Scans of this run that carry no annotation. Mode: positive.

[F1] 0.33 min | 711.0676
177.0320   119; 179.0289   81; 283.0320   119; 285.0289   168; 287.0256   40; 336.0326   512; 338.0298   999; 340.0264   358; 389.0320   60; 391.0290   171; 393.0261   85; 442.0321   108; 444.0293   432; 446.0261   308; 497.0291   235; 499.0254   234; 605.0251   44; 658.0259   58

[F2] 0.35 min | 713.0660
177.0427   118; 179.0398   128; 283.0491   95; 285.0465   224; 287.0436   130; 336.0529   302; 338.0503   999; 340.0472   836; 342.0435   167; 391.0524   195; 393.0498   217; 395.0467   61; 442.0583   46; 444.0561   368; 446.0533   621; 448.0500   265; 497.0588   170; 499.0564   426; 501.0531   266; 552.0591   73; 553.0583   56; 554.0568   43; 605.0613   45; 607.0590   69; 660.0618   85; 713.0656   226

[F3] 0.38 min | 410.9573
104.9931   63; 112.8948   678; 114.8928   539; 116.8901   66; 136.9400   999; 148.9591   56; 150.9752   55; 180.9843   60; 186.9931   216; 202.9651   71; 212.8694   53; 214.8668   72; 218.9422   812; 230.8088   109; 241.0085   173; 246.7833   46; 246.9505   197; 247.0739   105; 252.8541   73; 254.8540   107; 268.8315   197; 268.9975   374; 270.8274   621; 276.8990   177; 278.8968   135; 292.8761   111; 294.8719   91; 300.9447   748; 310.8471   234; 312.8445   249; 313.0822   97; 329.0009   94; 350.9870   57; 352.8867   55; 375.0083   120; 410.9514   89

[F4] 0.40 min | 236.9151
136.9400   527; 138.9377   999; 156.0418   77; 236.9149   130

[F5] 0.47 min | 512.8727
127.1003   42; 136.9381   369; 160.8981   53; 218.9390   433; 234.9162   275; 235.0578   85; 300.9347   80; 316.9195   539; 332.8926   417; 348.9792   52; 398.9221   144; 398.9484   93; 414.8977   195; 425.1357   999; 437.1659   97; 453.2534   214; 480.9260   61; 496.9759   62; 497.1475   62; 497.1816   93; 497.1968   159; 497.2262   124; 497.2545   41; 497.3316   62; 512.8738   136

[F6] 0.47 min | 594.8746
136.9397   610; 160.9009   196; 176.8722   127; 176.8872   158; 184.0704   178; 218.9415   714; 234.9151   510; 300.9488   557; 301.1129   124; 316.9203   968; 398.9268   451; 414.8949   461; 422.9496   220; 425.1321   501; 453.2793   380; 480.9298   999; 481.1860   313; 496.9046   690; 497.0247   106; 499.1840   159; 509.2350   215; 513.1400   527; 513.1718   350; 513.1903   162; 535.0984   110; 535.2570   330; 543.1742   250; 559.1356   253; 578.3670   172; 578.8907   859; 579.2347   115; 579.2755   229; 579.3259   115; 579.3453   847; 579.3694   115; 579.4023   442

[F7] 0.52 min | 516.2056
102.1280   92; 401.2253   62; 453.1664   999; 467.1448   181; 516.2067   64

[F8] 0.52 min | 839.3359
425.1361   632; 453.1672   999; 839.3428   149

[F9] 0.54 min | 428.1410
119.0858   43; 281.1372   23; 355.2642   28; 357.2667   100; 368.0016   47; 375.2773   58; 415.2092   561; 428.1378   999

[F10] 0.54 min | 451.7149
355.2691   40; 357.2740   47; 368.0000   102; 415.2117   104; 428.1380   999; 428.3256   93

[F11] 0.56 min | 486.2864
100.1115   54; 119.0843   69; 392.9034   41; 416.2130   111; 441.2047   106; 458.2255   42; 469.3284   78; 474.2760   251; 475.1486   120; 475.2357   145; 475.2849   999; 475.3163   113

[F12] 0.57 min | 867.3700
451.7223   50; 453.1660   999; 454.0576   119; 454.0793   61; 454.2444   79; 454.3804   97; 454.4100   102; 454.5550   265; 454.7216   188; 454.8805   149; 455.0570   95; 867.3682   219

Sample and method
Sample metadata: run type: pooled QC
Study: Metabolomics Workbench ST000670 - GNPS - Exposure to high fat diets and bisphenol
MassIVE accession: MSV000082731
